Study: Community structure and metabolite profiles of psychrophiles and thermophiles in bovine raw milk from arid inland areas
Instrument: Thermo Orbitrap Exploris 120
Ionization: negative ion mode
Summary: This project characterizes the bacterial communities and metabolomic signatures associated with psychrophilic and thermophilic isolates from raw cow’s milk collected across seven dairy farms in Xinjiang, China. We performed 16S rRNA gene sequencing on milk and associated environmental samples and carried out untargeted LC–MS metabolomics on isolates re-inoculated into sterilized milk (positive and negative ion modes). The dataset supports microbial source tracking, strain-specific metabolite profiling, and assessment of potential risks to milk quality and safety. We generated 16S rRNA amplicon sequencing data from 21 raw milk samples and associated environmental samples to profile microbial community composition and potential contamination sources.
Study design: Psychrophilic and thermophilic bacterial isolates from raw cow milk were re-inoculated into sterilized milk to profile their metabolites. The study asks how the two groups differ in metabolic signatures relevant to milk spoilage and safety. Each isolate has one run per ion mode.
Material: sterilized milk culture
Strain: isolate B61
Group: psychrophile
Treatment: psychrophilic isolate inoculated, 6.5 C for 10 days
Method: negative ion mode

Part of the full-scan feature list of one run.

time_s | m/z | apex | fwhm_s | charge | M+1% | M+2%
48 | 493.122 | 4.2e4 | 1 | - | - | -
48 | 113.025 | 4.0e4 | 11 | - | - | -
48 | 475.017 | 3.4e4 | 1 | - | - | -
49 | 194.906 | 2.0e5 | 3 | - | - | -
49 | 201.041 | 1.2e5 | 5 | - | - | -
49 | 683.226 | 9.4e4 | 2 | - | - | -
49 | 226.830 | 7.8e4 | 2 | - | - | -
49 | 213.880 | 6.1e4 | 3 | - | - | -
49 | 537.022 | 5.4e4 | 2 | - | - | -
49 | 418.112 | 4.8e4 | 1 | - | - | -
49 | 781.200 | 4.4e4 | 3 | - | - | -
49 | 185.013 | 4.0e4 | 1 | - | - | -
49 | 117.019 | 3.4e4 | 9 | - | - | -
49 | 271.228 | 3.3e4 | 1 | - | - | -
49 | 439.039 | 2.9e4 | 1 | - | - | -
49 | 462.063 | 2.0e5 | 1 | - | - | -
49 | 777.162 | 1.3e5 | 1 | - | - | -
49 | 779.159 | 9.1e4 | 1 | - | - | -
49 | 428.141 | 3.7e4 | 3 | - | - | -
49 | 115.040 | 3.2e4 | 4 | - | - | -
49 | 217.049 | 2.6e4 | 1 | - | - | -
49 | 173.050 | 1.9e4 | 2 | - | - | -
49 | 445.073 | 1.6e5 | 1 | 1 | 19 | 32
49 | 418.121 | 9.8e4 | 1 | - | - | -
49 | 445.131 | 7.6e4 | 4 | - | - | -
49 | 404.069 | 7.4e4 | 1 | - | - | -
49 | 195.906 | 2.3e4 | 2 | - | - | -
49 | 293.212 | 1.6e4 | 2 | - | - | -
49 | 119.947 | 7.2e4 | 2 | - | - | -
49 | 513.061 | 6.9e4 | 1 | - | - | -
49 | 347.995 | 5.1e4 | 1 | - | - | -
49 | 258.023 | 5.0e4 | 1 | - | - | -
49 | 178.051 | 3.0e4 | 10 | - | - | -
49 | 211.883 | 2.9e4 | 1 | - | - | -
49 | 117.056 | 2.4e4 | 2 | - | - | -
49 | 153.019 | 1.7e4 | 2 | - | - | -
50 | 190.966 | 3.7e4 | 2 | - | - | -
50 | 121.944 | 2.1e4 | 2 | - | - | -
50 | 697.043 | 1.8e4 | 2 | - | - | -
50 | 617.155 | 1.7e4 | 3 | - | - | -
50 | 100.934 | 1.9e5 | 2 | - | - | -
50 | 144.924 | 5.6e4 | 2 | - | - | -
50 | 545.072 | 3.0e4 | 2 | - | - | -
50 | 101.934 | 2.4e4 | 2 | - | - | -
50 | 520.864 | 1.8e4 | 2 | - | - | -
50 | 392.902 | 1.7e4 | 2 | - | - | -
51 | 256.059 | 2.0e5 | 3 | - | - | -
51 | 172.958 | 1.8e5 | 1 | - | - | -
51 | 101.025 | 1.4e5 | 53 | - | - | -
51 | 258.057 | 5.8e4 | 2 | - | - | -
51 | 218.964 | 3.8e4 | 2 | - | - | -
51 | 208.935 | 3.7e4 | 1 | - | - | -
51 | 613.059 | 2.7e4 | 2 | - | - | -
51 | 702.828 | 2.5e4 | 2 | - | - | -
51 | 173.957 | 1.8e4 | 1 | - | - | -
51 | 282.252 | 1.4e4 | 2 | - | - | -
51 | 314.147 | 2.0e5 | 1 | - | - | -
51 | 181.072 | 1.3e5 | 1 | - | - | -
51 | 401.130 | 1.3e5 | 1 | - | - | -
51 | 220.083 | 1.2e5 | 2 | - | - | -
51 | 102.957 | 1.2e5 | 5 | - | - | -
51 | 241.033 | 9.8e4 | 1 | - | - | -
51 | 119.035 | 8.3e4 | 1 | - | - | -
51 | 591.077 | 5.0e4 | 4 | - | - | -
51 | 299.099 | 4.0e4 | 2 | - | - | -
51 | 116.072 | 3.7e4 | 30 | - | - | -
51 | 770.817 | 3.4e4 | 2 | - | - | -
51 | 428.141 | 3.3e4 | 1 | - | - | -
51 | 142.051 | 3.2e4 | 6 | - | - | -
51 | 649.847 | 2.9e4 | 1 | - | - | -
51 | 239.078 | 2.9e4 | 3 | - | - | -
51 | 143.035 | 2.6e4 | 4 | - | - | -
51 | 125.025 | 2.5e4 | 10 | - | - | -
51 | 333.938 | 2.2e4 | 2 | - | - | -
51 | 703.837 | 2.0e4 | 2 | - | - | -
51 | 209.067 | 1.8e4 | 2 | - | - | -
51 | 193.036 | 1.7e4 | 2 | - | - | -
51 | 891.785 | 1.5e4 | 1 | - | - | -
51 | 170.985 | 6.5e4 | 2 | - | - | -
51 | 104.954 | 5.4e4 | 4 | - | - | -
51 | 838.804 | 3.3e4 | 7 | - | - | -
51 | 785.822 | 3.0e4 | 3 | - | - | -
51 | 684.844 | 2.9e4 | 6 | - | - | -
51 | 650.854 | 2.5e4 | 6 | - | - | -
51 | 641.092 | 1.8e4 | 3 | - | - | -
51 | 141.019 | 1.5e4 | 1 | - | - | -
52 | 429.119 | 1.5e5 | 1 | - | - | -
52 | 611.870 | 6.6e4 | 4 | - | - | -
52 | 283.038 | 5.4e4 | 3 | - | - | -
52 | 563.878 | 5.3e4 | 4 | - | - | -
52 | 308.916 | 5.1e4 | 3 | - | - | -
52 | 840.820 | 4.6e4 | 5 | - | - | -
52 | 698.846 | 4.0e4 | 5 | - | - | -
52 | 747.846 | 3.9e4 | 6 | - | - | -
52 | 428.123 | 3.6e4 | 3 | - | - | -
52 | 752.830 | 2.8e4 | 3 | - | - | -
52 | 460.889 | 2.7e4 | 2 | - | - | -
52 | 683.840 | 2.7e4 | 2 | - | - | -
52 | 659.065 | 2.5e4 | 2 | - | - | -
52 | 344.896 | 2.3e4 | 3 | - | - | -
